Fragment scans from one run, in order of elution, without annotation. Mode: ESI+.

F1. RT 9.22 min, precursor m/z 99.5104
58.0230   833 | 61.0049   278 | 62.0064   222 | 62.9575   710 | 68.0410   311 | 69.0236   255 | 72.0760   133 | 74.0878   189 | 75.0934   233 | 76.0237   133 | 77.0316   278 | 80.9690   999 | 82.0628   155

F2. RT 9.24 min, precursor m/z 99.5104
58.0198   815 | 60.9985   459 | 62.0064   207 | 62.9559   838 | 69.0253   321 | 70.0543   987 | 71.0426   138 | 72.0778   666 | 77.0405   310 | 80.9690   999 | 82.0572   482 | 82.9755   218

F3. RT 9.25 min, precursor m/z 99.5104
55.0458   147 | 58.0230   440 | 60.9889   211 | 62.9591   532 | 69.0321   202 | 70.0303   247 | 71.0461   110 | 74.0931   183 | 76.0112   110 | 77.0316   449 | 80.9709   999 | 82.0628   238

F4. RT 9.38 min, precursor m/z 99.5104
58.0230   551 | 61.0001   154 | 62.0048   243 | 62.9510   307 | 67.0353   295 | 69.0270   794 | 70.0577   282 | 74.0948   577 | 76.0237   205 | 80.9653   999

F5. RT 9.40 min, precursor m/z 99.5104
58.0198   526 | 61.0033   89 | 62.9559   187 | 69.0287   464 | 70.0492   339 | 74.0121   143 | 77.0352   170 | 80.9690   999 | 81.9701   152

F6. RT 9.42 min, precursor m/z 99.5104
56.0463   146 | 58.0230   372 | 59.9245   233 | 62.0096   999 | 62.9591   576 | 69.0287   139 | 70.0594   139 | 72.0743   255 | 73.9910   160 | 80.9709   423 | 82.0572   95 | 84.0808   190 | 86.0113   197 | 90.0098   146

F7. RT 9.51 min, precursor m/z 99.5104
56.0433   230 | 58.0214   999 | 61.0065   253 | 62.0080   184 | 62.9591   528 | 67.0320   436 | 69.0304   299 | 70.0560   218 | 72.0726   276 | 77.0352   230 | 80.9709   850

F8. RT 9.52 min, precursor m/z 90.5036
51.0139   413 | 60.9985   261 | 62.0144   739 | 63.0160   434 | 65.0316   999 | 66.0388   652 | 67.0320   304 | 74.9888   413 | 77.0316   608

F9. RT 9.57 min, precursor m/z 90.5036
53.0152   408 | 65.0316   647 | 66.0405   197 | 67.0337   999 | 77.0298   380 | 78.0334   295 | 82.0016   492

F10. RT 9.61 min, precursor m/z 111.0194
53.0107   153 | 57.9264   232 | 69.9858   143 | 75.9256   162 | 76.9310   132 | 82.0127   227 | 83.9288   388 | 84.9423   234 | 87.9944   142 | 89.9185   153 | 97.9509   342 | 98.9559   999 | 99.9477   164 | 100.9547   601

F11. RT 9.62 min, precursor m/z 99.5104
59.0280   263 | 61.0033   218 | 62.0096   127 | 62.9575   999 | 68.0258   191 | 69.0270   581 | 70.0594   154 | 71.0426   136 | 72.0778   218 | 74.0860   745 | 77.0280   336 | 80.0491   227 | 80.9672   944 | 82.0628   300

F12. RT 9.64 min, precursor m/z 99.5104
56.0418   61 | 58.0198   999 | 59.0422   81 | 61.9887   166 | 62.9559   131 | 69.0236   293 | 71.0478   101 | 77.0316   86 | 79.0126   61 | 80.9672   540 | 83.0239   136

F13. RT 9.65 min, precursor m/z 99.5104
58.0167   236 | 59.9958   965 | 62.9543   977 | 69.0253   213 | 72.0778   427 | 76.0309   427 | 77.0316   135 | 80.0546   247 | 80.9690   999 | 82.0553   314 | 83.9120   595 | 85.0838   180 | 86.0549   314

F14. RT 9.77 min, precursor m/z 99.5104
58.0198   278 | 60.9985   229 | 62.0080   201 | 62.9510   132 | 67.0337   180 | 69.0287   173 | 70.0355   208 | 73.0785   83 | 74.0508   208 | 77.0172   111 | 80.9672   999 | 82.0646   132 | 84.0789   97

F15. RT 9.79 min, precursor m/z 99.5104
58.0214   524 | 59.0375   150 | 59.9958   387 | 62.9494   512 | 68.0360   150 | 69.0304   500 | 70.0594   262 | 72.0743   312 | 74.0843   999 | 77.0262   375 | 80.9598   612 | 82.0628   287

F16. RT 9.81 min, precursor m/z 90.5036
53.0122   200 | 65.0332   999 | 66.0421   457 | 67.0353   285 | 77.0352   699 | 79.0399   300 | 82.0072   657

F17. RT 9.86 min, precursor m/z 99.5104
58.0214   363 | 58.9652   223 | 61.0033   289 | 62.9543   182 | 69.0287   438 | 70.0629   198 | 72.0795   198 | 77.0369   149 | 80.9727   999 | 94.9287   149

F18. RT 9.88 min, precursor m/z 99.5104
58.0230   778 | 61.0049   203 | 62.9543   539 | 69.0236   300 | 72.0743   239 | 74.0843   212 | 80.9690   999 | 82.0665   177

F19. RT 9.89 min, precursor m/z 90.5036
63.0176   403 | 65.0283   999 | 66.0388   884 | 67.0370   922 | 77.0352   365 | 82.0127   615

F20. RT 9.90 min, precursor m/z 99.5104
55.0473   116 | 58.0604   81 | 60.9985   77 | 62.0080   999 | 62.9575   424 | 69.0253   170 | 70.0046   120 | 71.0426   73 | 74.0896   50 | 77.0334   66 | 80.9690   393 | 82.0609   390 | 86.0549   100

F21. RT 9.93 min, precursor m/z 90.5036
53.0122   999 | 62.0080   764 | 63.0160   588 | 65.0332   735 | 66.0338   353 | 67.0387   294 | 72.0378   441 | 77.0405   382 | 78.0316   294 | 81.9331   338

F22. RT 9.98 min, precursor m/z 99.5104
58.0198   481 | 62.0080   308 | 62.9608   345 | 69.0270   900 | 70.0577   271 | 72.0760   173 | 74.0984   284 | 80.9672   999 | 82.0591   542 | 83.0650   173

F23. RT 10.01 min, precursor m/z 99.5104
58.0121   234 | 59.9197   266 | 67.0370   169 | 69.0321   258 | 70.0492   282 | 71.0443   193 | 72.0691   282 | 72.9980   290 | 74.0966   169 | 77.0334   177 | 80.9709   491 | 82.0628   459 | 83.0668   161 | 84.0320   999

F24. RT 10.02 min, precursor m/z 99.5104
58.0573   999 | 60.0211   110 | 62.0128   148 | 62.9559   174 | 65.9640   122 | 68.0444   200 | 69.0304   290 | 70.0543   168 | 74.0103   496 | 77.0334   129 | 80.9690   477 | 82.0628   206

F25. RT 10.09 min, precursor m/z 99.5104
58.0183   483 | 61.0001   311 | 62.0048   258 | 62.9543   193 | 69.0253   644 | 70.0594   870 | 72.0708   516 | 73.0715   172 | 74.0931   269 | 80.0455   129 | 80.9672   999 | 82.0572   354 | 83.0650   204 | 85.0593   183

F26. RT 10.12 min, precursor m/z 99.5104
58.0183   250 | 59.0249   183 | 60.0386   221 | 62.0096   999 | 62.9543   163 | 65.9557   154 | 69.0321   682 | 70.0611   480 | 74.0896   183 | 77.0298   250 | 80.9690   817 | 82.0591   375 | 85.0782   230

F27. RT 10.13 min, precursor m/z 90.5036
53.0122   127 | 63.0144   81 | 65.0349   373 | 66.0438   999 | 67.0320   181 | 77.0298   100 | 78.0280   54 | 79.0344   85 | 82.0072   81

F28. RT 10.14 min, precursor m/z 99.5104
58.0230   999 | 62.9608   266 | 63.9584   383 | 65.9623   200 | 67.0303   599 | 69.0287   932 | 70.0629   616 | 71.0409   300 | 72.0743   616 | 74.0913   399 | 77.0352   633 | 80.9580   849 | 85.0820   200

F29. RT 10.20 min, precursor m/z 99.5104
55.0458   164 | 58.0214   340 | 59.9150   59 | 61.0273   999 | 62.0080   272 | 62.9429   141 | 67.0370   86 | 69.0236   472 | 70.0629   145 | 72.0778   109 | 73.0033   64 | 77.0316   363 | 80.9690   881 | 82.0553   958

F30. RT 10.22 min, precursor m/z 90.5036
62.0096   211 | 63.0209   999 | 65.0299   406 | 66.0421   114 | 67.0421   203 | 79.0290   244 | 82.0090   219

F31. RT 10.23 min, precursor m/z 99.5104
55.0504   61 | 58.0230   161 | 61.0033   96 | 62.0080   61 | 62.9575   257 | 69.0287   999 | 70.0577   298 | 71.0443   121 | 76.0291   96 | 77.0316   197 | 80.9709   353 | 82.0516   161

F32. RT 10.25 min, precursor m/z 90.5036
53.0137   197 | 65.0250   999 | 66.0388   211 | 67.0353   251 | 77.0334   109 | 79.0362   184 | 81.9979   150

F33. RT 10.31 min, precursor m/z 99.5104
57.0451   89 | 58.0230   318 | 59.0249   329 | 61.0225   67 | 69.0287   720 | 70.0611   184 | 71.0409   234 | 74.0913   112 | 76.0077   140 | 80.9745   999

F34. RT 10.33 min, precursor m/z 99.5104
58.0619   538 | 62.9591   711 | 65.9623   307 | 67.0353   384 | 69.0270   999 | 71.0599   461 | 72.0760   518 | 74.0984   903 | 76.0273   307 | 80.0473   230 | 80.9690   691 | 82.0591   461

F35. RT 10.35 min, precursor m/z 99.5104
58.0230   616 | 59.0265   107 | 60.9969   107 | 62.9575   473 | 67.0353   170 | 69.0287   999 | 70.0252   205 | 71.0426   143 | 72.0708   170 | 76.0237   170 | 77.0369   268 | 80.9672   651 | 82.0609   241

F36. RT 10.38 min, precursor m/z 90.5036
65.0316   999 | 66.0272   61 | 67.0320   52 | 77.0352   70 | 78.0298   92 | 79.0417   148 | 82.0109   777

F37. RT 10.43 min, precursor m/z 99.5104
56.0463   66 | 58.0198   999 | 59.0265   58 | 62.9608   127 | 67.0370   148 | 68.0495   144 | 69.0236   111 | 70.0337   86 | 72.0726   169 | 74.0931   86 | 77.0369   78 | 80.9709   275 | 82.0646   399 | 85.0857   78

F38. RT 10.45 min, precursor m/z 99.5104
58.0230   999 | 61.0001   200 | 62.0112   126 | 62.9608   452 | 68.0393   221 | 69.0287   368 | 72.0760   273 | 74.0931   747 | 80.9709   526 | 82.0591   368 | 98.0036   326

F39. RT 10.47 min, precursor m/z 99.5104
58.0230   999 | 59.0595   147 | 62.9559   147 | 67.0370   310 | 69.0304   519 | 74.0913   170 | 80.9561   349 | 82.0553   403 | 84.0789   93

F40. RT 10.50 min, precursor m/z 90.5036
52.0274   196 | 63.0160   102 | 65.0332   999 | 66.0388   239 | 67.0370   452 | 77.0369   282 | 78.0280   538

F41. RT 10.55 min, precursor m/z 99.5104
53.0301   151 | 57.0466   114 | 58.0230   454 | 59.0611   144 | 60.0291   91 | 64.9606   151 | 69.0304   726 | 70.0594   598 | 72.0760   189 | 74.0843   363 | 76.0291   620 | 80.0436   144 | 80.9653   310 | 82.0609   999

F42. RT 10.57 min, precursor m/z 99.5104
58.0214   947 | 59.9894   206 | 65.0233   258 | 68.0225   237 | 69.0219   999 | 70.0560   124 | 71.0443   237 | 72.0847   216 | 76.0255   463 | 80.9709   679 | 82.0665   494 | 83.0631   227

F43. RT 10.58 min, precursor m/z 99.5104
58.0198   465 | 61.0001   284 | 62.0032   159 | 62.9575   590 | 67.0353   238 | 69.0304   999 | 70.0560   261 | 71.0443   170 | 72.0726   261 | 74.0948   250 | 77.0316   136 | 80.9690   659 | 82.0628   454

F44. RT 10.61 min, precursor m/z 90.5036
60.9969   147 | 65.0299   999 | 66.0272   367 | 67.0387   661 | 77.0387   426 | 78.0225   382 | 79.0362   279

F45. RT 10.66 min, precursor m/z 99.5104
58.0198   976 | 59.0170   295 | 62.9608   307 | 65.9623   136 | 69.0321   545 | 71.0426   250 | 72.0726   454 | 74.0913   182 | 77.0298   545 | 80.9635   999 | 82.0572   601 | 83.0706   204 | 83.9813   148

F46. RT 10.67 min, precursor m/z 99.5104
58.0245   999 | 61.0001   141 | 62.9608   87 | 67.0320   116 | 69.0287   383 | 71.0409   78 | 72.0778   141 | 74.0913   78 | 77.0352   92 | 80.9690   121 | 82.0498   58 | 83.0202   92 | 84.0188   107 | 85.0838   58

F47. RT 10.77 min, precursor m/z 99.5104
58.0198   447 | 58.9903   91 | 69.0304   810 | 70.0594   325 | 71.0409   197 | 72.0708   999 | 74.0896   242 | 77.0369   106 | 80.9580   741 | 82.0591   741 | 83.0668   151

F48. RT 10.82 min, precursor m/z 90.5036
63.0176   728 | 65.0316   999 | 66.0421   541 | 67.0337   916 | 74.9818   291 | 77.0316   250 | 78.0280   958 | 79.0380   937 | 81.0298   333

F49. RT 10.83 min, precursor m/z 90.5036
65.0316   999 | 66.0438   666 | 77.0316   181 | 78.0298   181 | 79.0344   200

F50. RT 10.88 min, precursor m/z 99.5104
58.0198   999 | 62.9575   417 | 67.0353   237 | 69.0253   647 | 70.0594   208 | 71.0616   86 | 72.0760   187 | 74.0878   331 | 76.0273   216 | 77.0387   137 | 80.0400   158 | 80.9727   331 | 82.0535   410 | 85.0820   151

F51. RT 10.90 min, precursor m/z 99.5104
58.0230   999 | 60.9985   181 | 67.0353   162 | 69.0253   685 | 70.0611   466 | 71.0547   295 | 72.0760   628 | 74.0948   371 | 76.0309   124 | 77.0369   323 | 80.9690   352 | 82.0572   323 | 82.9717   190

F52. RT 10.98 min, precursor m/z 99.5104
58.0245   692 | 60.0417   269 | 62.0064   144 | 62.9526   202 | 69.0287   557 | 70.0611   336 | 71.0426   202 | 72.0708   365 | 74.0491   451 | 77.0316   115 | 80.9653   432 | 82.0646   999 | 84.0789   125 | 86.0094   250

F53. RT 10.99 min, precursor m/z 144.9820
61.9194   29 | 62.9218   817 | 64.9211   424 | 67.0219   23 | 77.9412   27 | 102.9526   41 | 103.9537   999 | 104.9534   59 | 105.9515   515 | 106.9035   47 | 121.9640   25

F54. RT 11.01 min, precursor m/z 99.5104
58.0214   999 | 62.9559   289 | 69.0270   323 | 70.0560   173 | 71.0478   115 | 72.0795   456 | 74.0896   75 | 77.0352   121 | 80.9653   358 | 82.0591   283 | 85.0876   75

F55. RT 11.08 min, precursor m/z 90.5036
53.0107   234 | 63.0192   285 | 65.0349   545 | 66.0405   285 | 67.0320   999 | 77.0369   246 | 78.0280   753 | 79.0326   285 | 82.0127   402

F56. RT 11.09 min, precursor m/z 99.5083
53.0301   219 | 58.0245   917 | 59.0438   753 | 62.0064   246 | 62.9575   164 | 69.0270   999 | 71.0426   260 | 72.0778   315 | 74.0913   465 | 77.0280   287 | 80.0381   260 | 80.9709   780 | 82.0572   329 | 83.0146   547

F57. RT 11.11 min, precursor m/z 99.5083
58.0198   999 | 62.9559   262 | 68.0427   198 | 69.0304   833 | 70.0611   230 | 74.0913   428 | 77.0387   246 | 80.9690   238 | 82.0646   602 | 83.0183   151 | 84.0770   309

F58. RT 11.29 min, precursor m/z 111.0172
59.9229   197 | 61.0017   95 | 77.0369   121 | 79.0490   95 | 84.9386   105 | 86.9361   131 | 88.0001   141 | 95.9462   352 | 96.0805   117 | 97.9489   292 | 98.9600   999 | 99.9436   236 | 100.9547   514 | 102.9443   207

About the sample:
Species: Tasmannia piperita
Acquired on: Xevo G2 XS Tof
Preparation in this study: Plant extract analysed by UPLC-QTOF (Xevo G2 XS) in data-dependent acquisition mode.
Run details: material: plant extract; method: collision energy ramp 15-30 V
Project: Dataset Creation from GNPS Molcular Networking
